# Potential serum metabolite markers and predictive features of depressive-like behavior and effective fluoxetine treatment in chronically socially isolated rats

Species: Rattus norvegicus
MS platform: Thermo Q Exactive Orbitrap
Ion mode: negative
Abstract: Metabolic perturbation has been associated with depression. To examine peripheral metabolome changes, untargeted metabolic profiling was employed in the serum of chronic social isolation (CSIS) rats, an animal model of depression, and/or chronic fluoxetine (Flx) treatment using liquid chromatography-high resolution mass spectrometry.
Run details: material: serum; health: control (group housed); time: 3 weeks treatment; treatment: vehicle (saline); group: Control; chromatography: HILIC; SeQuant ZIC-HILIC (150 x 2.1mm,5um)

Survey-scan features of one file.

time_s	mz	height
180	128.0409	2.2e5
180	128.0318	2.1e5
180	279.0597	2.0e5
180	162.0571	2.0e5
180	227.9612	1.5e5
180	484.0011	1.4e5
180	129.0337	1.3e5
180	128.0434	8.9e4
180	426.0500	8.1e4
180	188.0572	7.1e4
180	293.0780	6.4e4
180	289.0863	5.3e4
180	357.1192	5.2e4
180	424.0316	5.1e4
180	218.0674	4.9e4
180	335.0884	4.9e4
180	270.9931	4.7e4
180	143.0361	4.7e4
180	291.9368	2.2e4
183	164.0520	4.5e5
183	190.0729	1.9e5
183	363.1662	1.7e5
183	199.0731	1.4e5
183	237.0442	8.8e4
183	162.0406	8.6e4
183	327.1085	5.6e4
183	191.0317	5.6e4
183	144.0465	4.7e4
183	194.0136	4.0e4
183	364.9971	4.0e4
183	362.0010	3.8e4
183	487.2372	2.8e4
183	234.0446	2.8e4
183	331.0858	2.4e4
183	216.0517	2.2e4
186	173.0100	3.0e5
186	197.0132	2.3e5
186	201.0888	1.6e5
186	115.9221	1.1e5
186	486.0168	1.0e5
